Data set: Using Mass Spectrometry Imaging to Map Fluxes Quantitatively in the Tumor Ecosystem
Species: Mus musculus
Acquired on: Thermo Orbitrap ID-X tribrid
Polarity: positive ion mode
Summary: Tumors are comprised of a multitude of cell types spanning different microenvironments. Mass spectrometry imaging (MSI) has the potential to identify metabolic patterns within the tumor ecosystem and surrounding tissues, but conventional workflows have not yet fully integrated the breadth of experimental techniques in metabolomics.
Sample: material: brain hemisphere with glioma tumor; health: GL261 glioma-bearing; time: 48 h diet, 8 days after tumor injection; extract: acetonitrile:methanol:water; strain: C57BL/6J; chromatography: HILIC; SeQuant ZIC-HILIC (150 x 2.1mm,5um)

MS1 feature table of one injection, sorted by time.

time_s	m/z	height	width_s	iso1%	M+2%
280	249.109	4.6e4	13	-	-
280	253.123	3.8e4	13	-	-
280	248.106	3.5e4	11	-	-
280	490.188	3.5e4	9	-	-
280	497.212	3.4e4	9	-	-
280	91.054	3.4e4	13	-	-
280	498.215	3.1e4	9	-	-
280	499.218	3.0e4	7	-	-
280	143.073	2.9e4	7	-	-
280	142.065	2.7e4	7	-	-
280	247.103	2.7e4	13	-	-
280	500.222	2.6e4	9	-	-
280	160.076	2.3e4	11	-	-
280	247.168	2.3e4	13	17	-
280	501.225	2.2e4	9	-	-
280	95.024	2.1e4	11	-	-
280	188.064	2.1e4	15	-	-
280	431.160	1.6e4	13	-	-
280	434.170	1.6e4	15	-	-
280	503.232	1.5e4	9	-	-
280	455.181	1.4e4	13	-	-
280	245.132	1.4e4	13	-	-
280	249.061	1.4e4	7	-	-
280	502.229	1.3e4	9	-	-
280	266.150	1.3e4	13	-	-
280	283.074	1.2e4	13	-	-
280	631.468	1.2e4	9	42	-
280	294.156	1.1e4	11	-	-
280	439.187	1.1e4	17	-	-
280	227.079	1.1e4	9	-	-
280	113.048	1.0e4	11	-	-
280	271.091	9.6e3	13	-	-
280	272.094	9.4e3	11	-	-
280	273.098	8.0e3	13	-	-
280	442.197	7.9e3	9	-	-
280	116.058	6.9e3	9	-	-
280	144.044	6.4e3	13	-	-
280	194.117	6.1e3	39	-	-
280	230.113	5.8e3	17	-	-
280	87.044	5.8e3	21	-	-
280	97.031	4.7e3	9	-	-
280	792.553	4.6e3	28	-	-
280	235.080	4.2e3	19	-	-
280	89.039	4.2e3	7	-	-
280	332.185	3.9e3	25	-	-
280	245.090	3.6e3	13	-	-
280	677.211	3.5e3	17	-	-
282	114.066	6.3e4	33	-	-
282	130.065	1.9e4	15	-	-
282	153.041	1.9e4	11	-	-
282	146.058	1.3e4	19	-	-
282	189.067	1.2e4	13	-	-
282	132.056	1.1e4	17	-	-
282	441.194	9.9e3	15	-	-
282	148.096	9.9e3	9	-	-
282	158.154	9.8e3	15	-	-
282	270.088	7.9e3	9	-	-
282	154.044	5.3e3	11	-	-
282	180.102	3.5e3	17	-	-
282	188.051	3.3e3	11	-	-
284	139.052	5.6e4	9	-	-
284	105.045	4.5e4	58	-	-
284	118.084	3.1e4	11	-	-
284	93.045	1.2e4	11	-	-
284	86.060	1.2e4	32	-	-
284	246.164	1.1e4	15	-	-
284	72.080	1.1e4	13	-	-
284	239.149	7.5e3	15	-	-
284	250.051	6.9e3	41	-	-
284	104.107	6.0e3	34	-	-
284	223.107	4.6e3	7	-	-
284	188.055	4.1e3	13	-	-
286	166.072	2.5e4	8	-	-
286	130.159	2.0e4	21	-	-
286	204.134	1.6e4	17	-	-
286	100.076	8.9e3	9	-	-
286	181.008	5.9e3	8	-	-
286	120.065	5.8e3	19	-	-
288	80.049	3.6e4	47	-	-
288	148.097	3.4e4	8	-	-
288	152.057	3.2e4	13	-	-
288	88.112	1.3e4	13	-	-
288	133.063	9.7e3	36	-	-
288	103.955	9.0e3	9	-	-
288	244.079	8.4e3	30	-	-
288	103.075	6.6e3	13	-	-
288	153.060	6.5e3	13	-	-
288	277.147	5.6e3	8	-	-
288	113.071	4.0e3	34	-	-
288	126.091	3.3e3	17	-	-
288	75.055	3.3e3	10	-	-
288	163.133	3.3e3	17	-	-
288	124.039	2.9e3	15	-	-
290	457.112	1.7e4	13	-	-
290	189.087	1.1e4	17	-	-
290	83.060	9.6e3	28	-	-
290	158.154	9.1e3	23	-	-
290	243.109	8.5e3	11	-	-
290	176.971	6.7e3	25	-	-
290	285.108	6.1e3	8	-	-
